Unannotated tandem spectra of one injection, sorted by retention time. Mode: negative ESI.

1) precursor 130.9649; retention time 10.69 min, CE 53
# Peak m/z	Intensity
80.9536	48.7
91.9933	100.0
119.8596	45.5
123.0536	43.8

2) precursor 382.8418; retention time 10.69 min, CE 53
# Peak m/z	Intensity
56.2144	15.0
58.5885	15.7
59.1977	16.1
68.1227	15.8
77.8160	15.7
82.1507	18.6
91.9904	100.0
101.5950	18.4
195.2190	18.5
268.5627	19.4

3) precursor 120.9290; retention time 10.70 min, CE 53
# Peak m/z	Intensity
50.9156	80.3
68.6071	88.7
84.7915	96.1
89.0842	100.0

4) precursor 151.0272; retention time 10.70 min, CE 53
# Peak m/z	Intensity
91.9900	54.0
144.0290	39.0
151.0274	100.0

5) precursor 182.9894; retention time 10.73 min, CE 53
# Peak m/z	Intensity
68.9959	100.0
112.9872	22.9

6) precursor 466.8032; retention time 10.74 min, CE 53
# Peak m/z	Intensity
77.9824	20.8
81.0568	26.1
91.9874	57.6
91.9939	100.0
115.0932	27.6
128.9615	35.1
298.8817	40.0
302.6922	30.0
397.1498	33.1

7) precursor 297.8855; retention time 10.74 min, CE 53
# Peak m/z	Intensity
57.8732	15.4
63.0605	15.9
63.5646	17.5
91.9912	100.0
107.0929	16.4
111.3396	18.6
201.6339	19.2
214.3914	17.7

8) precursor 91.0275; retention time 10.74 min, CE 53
# Peak m/z	Intensity
54.0657	97.9
57.7711	100.0
75.6344	100.0

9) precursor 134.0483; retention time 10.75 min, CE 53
# Peak m/z	Intensity
61.8898	15.7
91.9902	27.7
92.0265	28.3
107.0377	35.9
134.0490	100.0

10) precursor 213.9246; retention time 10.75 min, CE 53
# Peak m/z	Intensity
63.9758	60.6
64.2592	59.7
77.2879	69.9
88.1441	71.4
91.9890	100.0
109.5866	68.3
184.6677	83.9
193.7293	84.0

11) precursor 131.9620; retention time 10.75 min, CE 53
# Peak m/z	Intensity
55.8966	65.7
56.0429	60.7
89.0444	75.0
91.9911	100.0

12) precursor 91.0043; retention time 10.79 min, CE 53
# Peak m/z	Intensity
70.5121	100.0
72.9547	94.4

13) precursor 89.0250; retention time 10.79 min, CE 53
# Peak m/z	Intensity
58.3458	2.1
63.5643	2.4
71.0137	2.8
77.3853	2.1
89.0251	100.0

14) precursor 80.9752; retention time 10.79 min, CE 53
# Peak m/z	Intensity
51.5638	88.8
55.5302	100.0

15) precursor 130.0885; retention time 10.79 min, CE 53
# Peak m/z	Intensity
52.4523	10.4
57.9452	10.3
69.1568	12.2
69.5894	10.7
85.5839	10.1
85.8624	12.2
86.5255	14.0
86.9220	11.6
98.6492	11.2
99.3106	11.7
119.6677	13.7
130.0889	100.0

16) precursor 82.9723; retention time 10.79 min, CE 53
# Peak m/z	Intensity
54.1772	100.0
80.3005	98.6

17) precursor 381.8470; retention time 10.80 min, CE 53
# Peak m/z	Intensity
53.9784	44.7
91.9901	100.0
117.1262	49.0
147.8950	53.7

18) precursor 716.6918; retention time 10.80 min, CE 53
# Peak m/z	Intensity
86.0266	16.1
91.9900	100.0
128.9609	22.6
536.5449	25.6
613.7554	20.9

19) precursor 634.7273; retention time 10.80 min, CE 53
# Peak m/z	Intensity
50.9473	15.8
91.9931	100.0
128.9611	23.3
197.1819	22.1
317.1657	21.8

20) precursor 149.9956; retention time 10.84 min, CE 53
# Peak m/z	Intensity
51.7344	61.1
51.8523	54.2
51.8552	49.9
53.1649	56.0
61.4479	60.5
76.5252	61.1
91.9940	100.0
149.9948	78.9

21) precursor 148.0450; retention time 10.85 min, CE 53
# Peak m/z	Intensity
52.4773	68.9
56.2173	72.8
91.9918	100.0
94.7178	85.7
113.4881	85.8
121.4828	80.8
135.8898	80.4
148.0445	96.2

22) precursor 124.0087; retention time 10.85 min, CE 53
# Peak m/z	Intensity
63.5305	1.4
64.3747	1.5
79.9578	100.0
124.0088	34.6

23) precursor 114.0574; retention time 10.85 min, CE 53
# Peak m/z	Intensity
52.0705	9.4
68.0137	12.4
73.8901	11.0
84.0845	11.6
91.9891	13.9
114.0575	100.0

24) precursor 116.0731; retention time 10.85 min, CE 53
# Peak m/z	Intensity
58.7933	9.1
59.5369	9.8
76.2985	10.6
83.3162	10.4
89.2586	10.3
99.8126	11.7
111.4348	10.6
116.0729	100.0

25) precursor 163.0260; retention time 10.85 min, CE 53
# Peak m/z	Intensity
52.1754	92.7
55.4197	93.5
56.4046	99.2
59.8245	100.0

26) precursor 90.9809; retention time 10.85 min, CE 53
# Peak m/z	Intensity
54.2004	89.9
56.8320	100.0
62.3703	87.0
81.6090	83.6

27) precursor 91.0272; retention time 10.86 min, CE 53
# Peak m/z	Intensity
57.5712	80.7
71.5063	100.0
75.4893	86.4
83.6755	83.1

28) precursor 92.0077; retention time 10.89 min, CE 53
# Peak m/z	Intensity
60.8249	91.0
66.9982	97.3
70.6365	89.8
82.3503	100.0

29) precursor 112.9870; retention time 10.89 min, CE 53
# Peak m/z	Intensity
52.0210	1.6
68.9958	100.0
74.9928	2.1
81.9436	1.9
91.9908	4.6
108.0639	2.0

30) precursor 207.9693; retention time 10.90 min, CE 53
# Peak m/z	Intensity
79.9578	100.0
124.0088	37.6

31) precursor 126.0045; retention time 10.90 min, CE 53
# Peak m/z	Intensity
66.9662	1.5
81.9537	100.0
81.9613	13.8
91.9880	1.5
91.9932	2.0
126.0046	32.7

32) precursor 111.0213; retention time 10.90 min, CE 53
# Peak m/z	Intensity
53.1388	15.6
55.8749	15.8
85.5847	18.8
103.2050	20.6
111.0216	100.0

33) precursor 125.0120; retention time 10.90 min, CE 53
# Peak m/z	Intensity
79.9578	100.0
80.9573	27.5
80.9621	5.6
91.9892	4.5
125.0132	25.3

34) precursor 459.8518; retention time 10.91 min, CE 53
# Peak m/z	Intensity
58.9784	2.8
79.9578	100.0
91.9904	8.7
124.0088	43.3
160.8306	3.4
429.2361	4.3

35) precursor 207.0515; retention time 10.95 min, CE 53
# Peak m/z	Intensity
67.1817	54.7
91.9896	100.0
101.3111	59.8
113.6309	76.1
138.2353	57.1

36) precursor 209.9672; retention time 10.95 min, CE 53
# Peak m/z	Intensity
78.0365	2.5
78.9702	2.1
79.9577	100.0
81.9536	54.3
81.9620	7.9
91.9899	3.5
124.0088	39.4
126.0047	19.5

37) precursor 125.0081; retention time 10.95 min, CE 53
# Peak m/z	Intensity
79.9577	100.0
80.9572	30.2
80.9619	4.1

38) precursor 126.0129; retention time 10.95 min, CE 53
# Peak m/z	Intensity
81.9537	100.0
81.9614	14.9
108.9781	1.0
126.0132	5.1

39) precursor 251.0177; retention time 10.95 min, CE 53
# Peak m/z	Intensity
69.0750	2.1
79.9577	100.0
81.9536	91.6
124.0088	33.4
126.0046	29.1
126.0132	5.2
244.0328	2.8

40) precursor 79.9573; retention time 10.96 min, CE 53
# Peak m/z	Intensity
76.8758	8.7
77.3643	8.6
79.9576	100.0

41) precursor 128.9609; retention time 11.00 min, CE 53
# Peak m/z	Intensity
50.6958	40.1
59.6679	41.7
59.8411	45.8
84.9438	100.0
91.9912	62.3
114.8304	49.0

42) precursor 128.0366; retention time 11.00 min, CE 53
# Peak m/z	Intensity
83.9532	12.8
83.9581	13.1
91.9916	58.7
128.0369	100.0

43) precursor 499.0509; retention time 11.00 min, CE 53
# Peak m/z	Intensity
64.9481	2.6
79.9578	100.0
91.9906	5.7
124.0088	54.1
155.9752	2.8
156.0874	2.8
253.9508	2.9
298.0844	3.1
475.7565	3.4

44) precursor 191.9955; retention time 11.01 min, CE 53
# Peak m/z	Intensity
50.0507	4.0
58.0451	5.0
58.9550	5.3
69.0360	4.6
79.9578	100.0
91.9927	11.2
124.0087	32.8
131.9361	5.2

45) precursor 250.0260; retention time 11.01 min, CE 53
# Peak m/z	Intensity
53.9377	3.5
55.8949	3.7
72.9258	4.0
79.9578	100.0
80.9572	10.6
83.9844	4.2
124.0088	23.4
125.0131	6.8
139.8734	4.3
211.1444	5.1

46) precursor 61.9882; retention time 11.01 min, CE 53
# Peak m/z	Intensity
61.9884	100.0

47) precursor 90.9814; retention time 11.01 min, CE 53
# Peak m/z	Intensity
77.4773	91.9
80.1641	100.0
80.6575	91.1

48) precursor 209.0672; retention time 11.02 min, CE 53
# Peak m/z	Intensity
75.9884	25.7
77.9366	28.2
79.9578	100.0
83.8661	31.4
91.9904	55.4
123.9987	31.2
174.0198	32.2
199.1349	33.4

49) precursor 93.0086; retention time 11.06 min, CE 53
# Peak m/z	Intensity
53.6716	76.0
57.2859	76.1
58.5145	81.0
65.0144	100.0

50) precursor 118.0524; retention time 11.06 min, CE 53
# Peak m/z	Intensity
50.8552	5.4
52.7823	4.6
54.3277	4.4
59.5472	5.8
72.0094	55.3
74.0250	100.0
100.4690	5.7
113.7716	5.6
118.0527	31.7

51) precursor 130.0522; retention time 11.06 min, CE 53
# Peak m/z	Intensity
91.9857	12.0
91.9915	14.1
128.0364	32.3
130.0521	100.0

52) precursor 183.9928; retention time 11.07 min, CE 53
# Peak m/z	Intensity
52.9885	8.7
68.9958	100.0
69.9993	48.4
113.9901	14.1

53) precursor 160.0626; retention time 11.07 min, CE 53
# Peak m/z	Intensity
104.2825	65.7
116.0731	100.0
124.3397	83.8
160.0622	95.0

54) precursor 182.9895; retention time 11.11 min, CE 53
# Peak m/z	Intensity
68.9959	100.0
112.9871	23.5

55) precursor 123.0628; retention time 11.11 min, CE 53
# Peak m/z	Intensity
57.0194	3.7
58.9361	4.5
75.0131	56.3
76.9708	4.6
77.0288	100.0
91.9898	7.0
123.0629	36.2

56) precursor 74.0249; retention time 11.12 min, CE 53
# Peak m/z	Intensity
74.0250	100.0

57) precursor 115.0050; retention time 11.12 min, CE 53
# Peak m/z	Intensity
68.6281	39.6
71.0142	100.0
80.4042	38.0
85.4787	42.5
91.9890	45.0

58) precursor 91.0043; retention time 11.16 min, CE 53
# Peak m/z	Intensity
52.4198	96.7
57.3063	100.0
64.7516	96.7
68.2078	87.7

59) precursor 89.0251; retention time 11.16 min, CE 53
# Peak m/z	Intensity
71.0140	2.6
73.0251	1.6
83.0986	1.5
87.0095	2.3
89.0252	100.0

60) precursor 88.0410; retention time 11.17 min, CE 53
# Peak m/z	Intensity
51.9677	1.7
57.9409	2.0
65.2722	1.8
81.5628	2.0
88.0411	100.0

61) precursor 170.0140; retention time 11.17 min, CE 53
# Peak m/z	Intensity
78.9036	3.8
79.9576	24.3
80.9656	100.0
91.9928	11.6
170.0143	11.5

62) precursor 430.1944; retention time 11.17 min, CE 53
# Peak m/z	Intensity
73.0410	24.5
74.0319	9.8
102.0571	17.1
115.0893	15.2
128.0368	22.1
129.1058	16.1
172.1108	22.0
230.1163	11.9
430.1941	100.0

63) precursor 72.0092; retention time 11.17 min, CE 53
# Peak m/z	Intensity
52.0466	80.6
52.1614	82.7
53.7702	82.3
65.0836	95.8
67.6510	100.0

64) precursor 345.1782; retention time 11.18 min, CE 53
# Peak m/z	Intensity
74.0251	70.0
91.9935	100.0
117.8754	64.3
172.9962	57.8
199.1101	63.6
223.8290	75.0
269.7905	62.0
345.1830	97.7

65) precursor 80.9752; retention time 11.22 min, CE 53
# Peak m/z	Intensity
53.3142	74.7
64.1184	91.1
71.4987	100.0

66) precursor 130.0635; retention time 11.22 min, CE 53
# Peak m/z	Intensity
88.0411	100.0

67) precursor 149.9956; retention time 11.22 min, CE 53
# Peak m/z	Intensity
54.9415	42.9
88.1259	54.7
90.1262	51.3
91.9927	75.5
149.9964	100.0

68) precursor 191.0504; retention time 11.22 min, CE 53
# Peak m/z	Intensity
50.2406	52.1
54.0408	66.2
71.5013	71.7
75.6462	66.5
84.3284	70.7
106.4124	73.4
113.0734	100.0
162.7002	65.4
169.3487	65.8

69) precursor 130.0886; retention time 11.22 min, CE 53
# Peak m/z	Intensity
88.0411	100.0

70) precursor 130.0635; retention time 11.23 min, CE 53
# Peak m/z	Intensity
49.9996	4.7
88.0411	51.7
89.0443	100.0
99.0456	5.8

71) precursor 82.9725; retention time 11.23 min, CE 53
# Peak m/z	Intensity
51.1338	90.2
54.4281	76.1
58.6716	96.2
60.9695	100.0
74.4981	87.1

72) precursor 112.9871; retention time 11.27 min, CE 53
# Peak m/z	Intensity
55.9118	1.5
68.9959	100.0
94.8758	1.9
112.9871	2.5

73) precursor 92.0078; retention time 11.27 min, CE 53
# Peak m/z	Intensity
61.3535	91.5
64.6765	100.0
72.9950	84.8
73.7982	94.1
76.5864	82.0

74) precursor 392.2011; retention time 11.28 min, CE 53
# Peak m/z	Intensity
77.9393	1.5
88.0411	100.0
91.9923	4.1
130.0638	6.3

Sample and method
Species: Mus musculus
Instrument: Thermo Q Exactive Orbitrap
Preparation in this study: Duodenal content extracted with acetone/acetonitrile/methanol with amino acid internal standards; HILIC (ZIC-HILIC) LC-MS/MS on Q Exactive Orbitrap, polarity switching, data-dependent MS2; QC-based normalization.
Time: 4 h after injection
Material: duodenum intestinal content
Treatment: intracerebroventricular leptin
Dose: 3 µg per mouse
Sample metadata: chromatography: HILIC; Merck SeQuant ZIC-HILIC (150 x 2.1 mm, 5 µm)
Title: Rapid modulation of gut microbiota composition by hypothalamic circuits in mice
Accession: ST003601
